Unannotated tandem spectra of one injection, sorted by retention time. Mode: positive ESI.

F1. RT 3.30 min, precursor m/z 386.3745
strong (>30%): 59.0628 386.3713
medium (5-30%): 325.3302 327.0736
weak (<5%): 121.1042 147.1113 175.1452 301.1425 333.3452 351.3288 368.2729 368.3385 369.1419 369.3505

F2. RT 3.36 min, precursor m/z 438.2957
strong (>30%): 169.0251 421.2693 438.2984
medium (5-30%): 112.9994 155.1175
weak (<5%): 172.1443 378.1295

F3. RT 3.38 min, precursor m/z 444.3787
strong (>30%): 444.3796
medium (5-30%): 59.0624 324.2277
weak (<5%): 185.1154 310.2152 311.2921 323.2277 325.3066 384.2503 395.3132 409.3542 427.3098 427.3694 427.3923

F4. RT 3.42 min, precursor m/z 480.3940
strong (>30%): 88.1127 308.3291 326.3409 339.2937 462.3353 480.3971
medium (5-30%): 59.0637 89.1168 167.9942 406.3049 439.3080 462.2506 462.3081 463.4014

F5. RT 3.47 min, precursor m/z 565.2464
strong (>30%): 565.2470
medium (5-30%): 223.0526 279.1135 335.1796 453.1275 509.1815
weak (<5%): 59.0650 143.0808 215.1432 271.2057 425.3302 425.3400 460.9696 505.2771

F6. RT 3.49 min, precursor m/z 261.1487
strong (>30%): 98.9755 99.9794 140.0044 201.0619
medium (5-30%): 140.9613 141.0038 141.0384 144.9267 158.9933 159.0368 159.9990 160.0361 220.1003 226.1138

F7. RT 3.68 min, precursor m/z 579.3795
strong (>30%): 301.1406
medium (5-30%): 579.3737
weak (<5%): 184.0735

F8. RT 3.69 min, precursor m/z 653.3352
strong (>30%): 369.1781 597.2153 636.3284
medium (5-30%): 409.0622 447.1685 541.1511 541.1711 580.2615
weak (<5%): 181.0261 485.0927 523.1997 524.2136 597.2740 621.3032

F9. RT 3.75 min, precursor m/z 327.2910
strong (>30%): 98.9840 174.9924 251.0020 309.2771 327.2896
medium (5-30%): 152.0590 153.0705 215.0290 227.0847 233.0298 239.2357 251.0477 286.1685 310.2354

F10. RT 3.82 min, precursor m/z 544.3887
strong (>30%): 544.3865
medium (5-30%): 88.1137 309.2812 413.2678 509.3279 527.3210
weak (<5%): 154.1120 154.1218 226.0039 266.1648 266.1809 301.1364 371.2338 485.2744

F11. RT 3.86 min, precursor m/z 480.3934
strong (>30%): 88.1123 480.3965
medium (5-30%): 89.1159 167.9921 339.2906 462.2487
weak (<5%): 90.1173 371.3533 385.3473 420.3804 439.3119 445.3855 463.3477 463.3847

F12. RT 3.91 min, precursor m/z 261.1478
strong (>30%): 98.9754
medium (5-30%): 54.9886 99.9799 102.9681 139.9986 141.0031 141.0831 158.9945 159.0352 159.9989 220.0556 226.1502 244.1564
weak (<5%): 160.0334

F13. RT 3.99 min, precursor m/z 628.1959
strong (>30%): 355.0679 371.1003 445.1171 628.1927
medium (5-30%): 207.0307 223.0625 266.9975 281.0490 341.0164 429.0865 593.1519
weak (<5%): 297.0780 611.1576 611.2938

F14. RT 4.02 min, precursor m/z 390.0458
strong (>30%): 133.0877 149.0192 197.2240 237.1651 297.2721 311.2912 349.0580 355.2539 355.2838 372.3315 373.2678 373.3112 373.3248 373.3373

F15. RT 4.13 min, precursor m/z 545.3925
strong (>30%): 415.3338 527.3903 545.3976
medium (5-30%): 149.0740 338.3058
weak (<5%): 261.1292 267.2722 296.2942

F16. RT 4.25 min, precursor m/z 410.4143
strong (>30%): 410.4110
medium (5-30%): 132.1370 149.0242 150.0261 151.0267 336.3299 393.2940 393.3789
weak (<5%): 167.0322 168.0358 281.1556 322.3042 351.2578 369.2673

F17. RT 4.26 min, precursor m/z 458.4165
strong (>30%): 88.1123 398.2924 423.3834 441.3153
medium (5-30%): 137.1388 286.1783 315.1715 398.2627 398.3285 409.3245 417.2812 441.2756 441.3495 441.3925

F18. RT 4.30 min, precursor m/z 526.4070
strong (>30%): 177.0893 526.4141
medium (5-30%): 327.1751 327.1911 413.2728
weak (<5%): 88.1126 133.0618 133.0694 473.4753 491.4118 491.4742 509.3891 509.4121 509.4540

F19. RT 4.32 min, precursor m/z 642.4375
strong (>30%): 357.2649 491.3372 625.4154 642.4375
medium (5-30%): 119.0852 211.2056 473.3325
weak (<5%): 135.0824 339.2541 453.3565 625.5073

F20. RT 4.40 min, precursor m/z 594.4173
strong (>30%): 119.0854 577.3871
medium (5-30%): 184.0697 476.2238 487.0494 559.4679 575.5544
weak (<5%): 309.2391 316.1851 443.3107 443.3366

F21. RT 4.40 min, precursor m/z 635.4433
strong (>30%): 635.4429
medium (5-30%): 59.0614 618.4560
weak (<5%): 184.0720 301.1457 324.3281 452.8658 573.2188 618.4321

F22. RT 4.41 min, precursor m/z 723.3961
strong (>30%): 723.4008
weak (<5%): 59.0629 184.0706 185.0784 301.1457 495.2696 544.3223 603.3968 603.4263 619.4170 625.5127 663.4495 706.4818 721.0729

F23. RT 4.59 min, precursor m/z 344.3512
strong (>30%): 327.0768 344.3507
medium (5-30%): 215.0256 250.9951 251.0460 285.1546 303.1428 327.0026 327.2014
weak (<5%): 98.9837 174.9895 228.0979 309.2740 328.0845

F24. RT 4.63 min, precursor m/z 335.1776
strong (>30%): 335.1746
medium (5-30%): 205.0389 215.1401 223.0532 243.1743 271.2023 279.1108 283.1396
weak (<5%): 149.0209 193.0455 213.1477 213.1638 228.1491 256.9607

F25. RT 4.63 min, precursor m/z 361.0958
strong (>30%): 361.0963
medium (5-30%): 215.1469 223.0534 279.1120 301.1441 305.0353
weak (<5%): 91.0553 129.0115 147.0220 205.0410 240.9856 297.1263 300.9060 305.1245

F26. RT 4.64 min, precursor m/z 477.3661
strong (>30%): 335.1772 361.0961 417.1599
medium (5-30%): 215.1425 223.0516 271.2054 279.1144 305.0348
weak (<5%): 159.0805 193.0397 213.1651 243.1733

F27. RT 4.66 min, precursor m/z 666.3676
strong (>30%): 621.3088 666.3665
medium (5-30%): 509.1831 565.2430
weak (<5%): 335.1753 433.1527 453.1204

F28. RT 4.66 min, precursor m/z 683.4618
strong (>30%): 623.3166 683.4608
medium (5-30%): 510.1858 511.1913 566.2495 567.2519 622.3122
weak (<5%): 59.0616 335.1786 336.1789 454.1315 455.1305 509.1825

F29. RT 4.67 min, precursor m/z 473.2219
strong (>30%): 417.1593 473.2219
medium (5-30%): 147.0200 305.0314 361.0964
weak (<5%): 147.1163 165.0302 210.9920 229.0030 361.1928

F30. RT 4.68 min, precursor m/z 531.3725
strong (>30%): 531.3719
medium (5-30%): 59.0640
weak (<5%): 119.0872 496.3802 529.7001

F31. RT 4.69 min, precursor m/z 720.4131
strong (>30%): 720.4125
medium (5-30%): 100.1114 605.5471 621.3087
weak (<5%): 99.0942 184.0760 442.3008 565.2480 660.2486 703.4982 718.0969

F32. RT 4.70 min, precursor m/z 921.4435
strong (>30%): 643.2912 921.4429
medium (5-30%): 301.1403

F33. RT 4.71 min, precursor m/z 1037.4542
strong (>30%): 621.3092 1037.4500
medium (5-30%): 417.1529 417.1725 509.1840 509.2005 565.2506 622.3055 638.3166 644.2841
weak (<5%): 335.1662 565.2745 646.2889 977.3246

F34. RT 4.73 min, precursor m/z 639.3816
strong (>30%): 566.2501 622.3130
medium (5-30%): 224.0544 272.2087 279.1142 280.1176 335.1771 336.1805 453.1222 454.1261 509.1843 510.1880 565.2477 621.3100

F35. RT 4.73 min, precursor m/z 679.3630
strong (>30%): 679.3621
medium (5-30%): 59.0630 621.3093
weak (<5%): 335.1787 453.1229 509.1832 565.2476 677.1979

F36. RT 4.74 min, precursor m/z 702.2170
strong (>30%): 355.0700 371.0993 644.2957 702.2131
medium (5-30%): 223.0656 266.9941 281.0520 297.0830 341.0180 429.0892 445.1193 643.2932
weak (<5%): 643.3269 667.1648

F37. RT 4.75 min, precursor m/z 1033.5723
strong (>30%): 413.2650 643.2911 1033.5715

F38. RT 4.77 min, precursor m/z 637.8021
strong (>30%): 565.2462 621.3080
medium (5-30%): 223.0517 271.2054 279.1142 335.1769 453.1221 509.1838
weak (<5%): 215.1425 397.0599

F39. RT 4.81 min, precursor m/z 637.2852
strong (>30%): 621.3098
medium (5-30%): 509.1826 565.2476 581.2360 620.2990
weak (<5%): 335.1775 393.0853 453.1144 525.1755

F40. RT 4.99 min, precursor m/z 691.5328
strong (>30%): 413.2657 691.5369
medium (5-30%): 184.0730 301.1402
weak (<5%): 576.5073

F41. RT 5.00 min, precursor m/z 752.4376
strong (>30%): 132.1379 752.4396
medium (5-30%): 184.0700
weak (<5%): 128.1187 184.0793 185.0726 637.5551 694.4047 694.5293 694.5627 734.5109 735.4694 735.5326 750.0826

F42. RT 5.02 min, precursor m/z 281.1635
strong (>30%): 149.0220 150.0256 151.0275 281.1616
medium (5-30%): 206.0869 207.0903
weak (<5%): 121.0279 122.0295 123.0351 205.0840

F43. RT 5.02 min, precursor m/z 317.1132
strong (>30%): 317.1151
medium (5-30%): 256.9664
weak (<5%): 59.0595 128.9537 142.0800 197.0458 210.9924 230.9054 258.2622 275.1552 282.2005 299.1685 300.1849 300.2558

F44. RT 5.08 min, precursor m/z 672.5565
strong (>30%): 655.4478 672.5535
medium (5-30%): 414.3023 432.3085 502.3575 520.3578 520.3853 521.3729
weak (<5%): 119.0816 239.2371 240.2453 415.2738 432.3269 503.3583

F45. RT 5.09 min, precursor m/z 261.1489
strong (>30%): 98.9751 99.9796 158.9965 160.0373 200.0203 201.0326
medium (5-30%): 97.1030 139.9995 140.9974 141.0099 159.9987 200.0642 202.1097 244.1860

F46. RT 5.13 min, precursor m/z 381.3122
strong (>30%): 102.1280 245.2258 381.3091
medium (5-30%): 103.0854 103.1314 173.0979
weak (<5%): 103.0918 105.0721 133.1010 147.1153 149.0234 225.1582 260.9586 363.3337

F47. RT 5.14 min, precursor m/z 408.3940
strong (>30%): 149.0227 391.2828 408.3933
medium (5-30%): 167.0323 279.1594 391.3671
weak (<5%): 71.0870 113.1331 261.1497 334.3147

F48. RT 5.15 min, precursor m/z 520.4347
strong (>30%): 88.1121
medium (5-30%): 155.1143 385.2922 502.3578 502.4597 503.2864 503.3215
weak (<5%): 102.1191 503.2241

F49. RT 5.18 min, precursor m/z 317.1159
strong (>30%): 317.1150
medium (5-30%): 256.9618
weak (<5%): 59.0630 128.9554 196.9549 216.0962 234.1177 258.2590 274.9758 275.1582 282.2473 300.1703 300.1935 300.2598

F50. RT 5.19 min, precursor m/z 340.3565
strong (>30%): 340.3578
weak (<5%): 57.0759 59.0613 88.0766 102.0915 109.0972 171.0852 281.0815 298.3208 305.2462 323.1027 323.1814 323.2422 323.2816

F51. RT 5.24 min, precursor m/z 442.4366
strong (>30%): 59.0626 442.4305
medium (5-30%): 88.1140 407.3453 425.3243
weak (<5%): 102.1247 382.1250 384.2206 393.3611 393.3751 425.3699 425.3888

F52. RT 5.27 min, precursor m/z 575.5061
strong (>30%): 575.5035
medium (5-30%): 149.0242 206.0904 279.1596 280.1592
weak (<5%): 81.0729 95.0868 121.1006 150.0244 205.0841 239.2327 263.2387 291.1901 297.1830

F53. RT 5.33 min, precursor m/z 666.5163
strong (>30%): 608.4635
medium (5-30%): 621.3293 666.5179
weak (<5%): 184.0729 590.4481

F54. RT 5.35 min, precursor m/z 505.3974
strong (>30%): 59.0628 505.4034
medium (5-30%): 361.2753
weak (<5%): 167.0380 487.4521 487.4652

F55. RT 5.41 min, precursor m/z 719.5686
strong (>30%): 719.5628
medium (5-30%): 184.0725 604.5419
weak (<5%): 282.2791 283.2824 308.2876 309.2987 339.2922 578.5331 660.3907 701.5394

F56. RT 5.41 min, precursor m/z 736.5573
strong (>30%): 678.5068
medium (5-30%): 184.0730 595.4754
weak (<5%): 719.5327

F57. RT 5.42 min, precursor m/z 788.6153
strong (>30%): 603.5257 788.6100
medium (5-30%): 184.0733 599.5015 601.5114 602.5172
weak (<5%): 601.5505 602.5542 701.5513 728.4182 771.5170

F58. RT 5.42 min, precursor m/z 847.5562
strong (>30%): 847.5622
medium (5-30%): 219.1746 552.3384 662.6183 686.3877 770.4955 830.5391
weak (<5%): 606.2734 662.5884 718.4032 770.5254 774.4834 789.6193 830.5073

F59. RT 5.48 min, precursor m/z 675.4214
strong (>30%): 675.4235
medium (5-30%): 184.0720
weak (<5%): 124.9973 264.2668 265.2756 266.2730 397.2959 495.4978 577.5082 657.5419 657.5905

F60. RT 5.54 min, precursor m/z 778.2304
strong (>30%): 184.0725 778.2286
medium (5-30%): 355.0679 371.1078 373.1110 445.1173 743.2031
weak (<5%): 281.0471 356.0718 357.0596 431.0881 446.1230 447.1268 505.1133

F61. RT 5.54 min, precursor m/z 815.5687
strong (>30%): 815.5657
medium (5-30%): 184.0718 219.1718 233.1897 757.5493
weak (<5%): 617.5600 626.5236 632.5342 635.5681 728.5309 797.5784 797.6377 797.6641 798.5315

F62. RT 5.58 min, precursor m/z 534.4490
strong (>30%): 88.1129 534.4512
medium (5-30%): 397.0278 409.0992 475.3642 517.3459
weak (<5%): 163.0692 439.1037 475.3825

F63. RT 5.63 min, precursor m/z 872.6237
strong (>30%): 612.5406
medium (5-30%): 88.1130 89.0728 184.0721 219.1762 611.5258 611.5534 687.6208 784.5232 806.5192
weak (<5%): 88.0771 89.1141 813.5503 869.7876

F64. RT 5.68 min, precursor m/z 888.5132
strong (>30%): 611.5396 871.5703
medium (5-30%): 806.5108

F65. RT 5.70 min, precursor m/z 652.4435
strong (>30%): 635.3625 652.4410
medium (5-30%): 102.1286 301.1423 495.2645 617.5031 617.5239
weak (<5%): 439.1974 473.3558 551.3146 599.5125 635.3047 635.4613 650.4490

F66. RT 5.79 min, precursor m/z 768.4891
strong (>30%): 579.5284 625.5178 709.4287
medium (5-30%): 184.0720 577.5073 577.5358 578.5218 627.5196 751.5286
weak (<5%): 162.9549 339.2880 709.4752 709.5012 750.5469

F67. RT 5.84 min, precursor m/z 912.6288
strong (>30%): 727.5645 854.5685
medium (5-30%): 184.0738
weak (<5%): 652.5384

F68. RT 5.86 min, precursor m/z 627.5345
strong (>30%): 627.5322
medium (5-30%): 341.3041 497.4138 609.4635
weak (<5%): 119.0851 133.1002 149.0734 203.1777 267.2682 269.2260 378.3719 395.3171 420.3802 625.5441

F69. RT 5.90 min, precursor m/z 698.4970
strong (>30%): 413.3245 547.3954 681.4666 698.4974
medium (5-30%): 119.0852 267.2648 529.3868
weak (<5%): 135.0792 264.2673 310.2435 395.3057 557.4769 680.5308 680.5598

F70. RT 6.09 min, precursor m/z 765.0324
strong (>30%): 623.5031 624.5068 706.5380 707.5415
medium (5-30%): 184.0737 337.2744
weak (<5%): 338.2764 765.0317

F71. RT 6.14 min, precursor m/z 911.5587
strong (>30%): 911.5525
medium (5-30%): 283.0310 726.5372 726.5666 729.4971 732.5652 829.5452
weak (<5%): 283.0175 893.5791

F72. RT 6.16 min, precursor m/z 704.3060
strong (>30%): 184.0724
medium (5-30%): 185.0753
weak (<5%): 282.2782 563.4924 686.5678

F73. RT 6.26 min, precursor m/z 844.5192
strong (>30%): 844.5234
medium (5-30%): 785.4503
weak (<5%): 162.9550 184.0742 337.2737 584.5960 646.6180 659.5950 661.4683 664.6166 665.5075 764.6323 826.6739 827.4642

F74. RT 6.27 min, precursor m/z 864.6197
strong (>30%): 806.5684
medium (5-30%): 184.0725 679.5635

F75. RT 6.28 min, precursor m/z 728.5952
strong (>30%): 587.5008 710.5793
medium (5-30%): 262.2516 263.2556 547.5264 548.5305 566.5427 669.4481
weak (<5%): 264.2606 339.2895 530.5205 545.4525 546.5250

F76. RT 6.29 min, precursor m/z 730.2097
strong (>30%): 184.0727
medium (5-30%): 185.0760 308.2948 588.5112 712.5743
weak (<5%): 124.9983 310.3086 550.5153 589.5002 589.5235 711.5855

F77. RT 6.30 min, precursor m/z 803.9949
strong (>30%): 184.0724 618.5521 621.4811 745.4738
medium (5-30%): 604.5292 605.5989 623.6182 689.6473 782.5507 782.5853 783.5648 784.5714 785.6281 801.9873

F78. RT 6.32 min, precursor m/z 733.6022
strong (>30%): 184.0728 185.0752
medium (5-30%): 124.9995 731.2192
weak (<5%): 86.0973

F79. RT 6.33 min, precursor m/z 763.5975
strong (>30%): 763.5983
medium (5-30%): 184.0723 578.5203 623.5013
weak (<5%): 185.0775 186.0833 339.2840 577.5115 622.5043 622.5314 637.5266 761.1657

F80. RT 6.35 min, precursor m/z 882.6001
strong (>30%): 882.5992
medium (5-30%): 184.0731 605.5483 782.5656
weak (<5%): 622.6072 640.6130 697.5181 802.6407 822.5182 865.5765 865.6132

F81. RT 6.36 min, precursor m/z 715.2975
strong (>30%): 573.4809 574.4776 600.4964
medium (5-30%): 175.1472 343.2710 393.2366 535.5148 535.5350 552.5262 574.5089 575.4980 575.5182 696.5853 697.5715

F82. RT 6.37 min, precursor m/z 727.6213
strong (>30%): 547.5268 709.5804
medium (5-30%): 262.2530 263.2558 529.5146 546.5231 565.5376
weak (<5%): 280.2602 528.5131 531.5320

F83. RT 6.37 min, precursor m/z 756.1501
strong (>30%): 184.0733
medium (5-30%): 125.0002 572.4722 573.4711 696.4559 731.5927 732.5378 732.6122 738.5552
weak (<5%): 185.0740 550.4888 707.5651

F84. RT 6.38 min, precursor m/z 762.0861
strong (>30%): 184.0729
medium (5-30%): 185.0756 186.0772 577.5128 758.5638
weak (<5%): 124.9988 187.0808 621.5583 760.5817

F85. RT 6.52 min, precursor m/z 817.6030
strong (>30%): 632.5683 676.5361 759.5731
medium (5-30%): 184.0731 631.5647 675.5312 758.5651

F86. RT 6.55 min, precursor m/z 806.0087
strong (>30%): 184.0728 747.5665
medium (5-30%): 606.5535 746.5724 747.4952
weak (<5%): 185.0754 605.5591 623.5056 690.6428 748.5754

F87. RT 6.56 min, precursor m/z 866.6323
strong (>30%): 681.5793 808.5834
weak (<5%): 184.0720 725.5506

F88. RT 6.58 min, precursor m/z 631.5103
strong (>30%): 501.4293 613.4821
medium (5-30%): 422.4016 423.4007 424.4067 499.4379 500.4277
weak (<5%): 150.0763 151.0680 351.3647 612.4851

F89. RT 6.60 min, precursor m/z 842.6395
strong (>30%): 657.5806 784.5855
medium (5-30%): 184.0733
weak (<5%): 701.5511

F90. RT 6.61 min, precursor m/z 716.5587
strong (>30%): 575.5031 716.5524
medium (5-30%): 184.0734

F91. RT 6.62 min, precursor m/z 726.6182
strong (>30%): 264.2687 546.5244 564.5349
medium (5-30%): 252.2688 282.2794 534.5239 548.5390 585.5165
weak (<5%): 300.2903 336.2623 339.2884 340.2920 708.5785 724.2758

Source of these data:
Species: Mus musculus
Material: sciatic nerve
Time: 24 weeks of age
Strain: C57BL/6
Treatment: high-fat diet plus streptozotocin
Dataset: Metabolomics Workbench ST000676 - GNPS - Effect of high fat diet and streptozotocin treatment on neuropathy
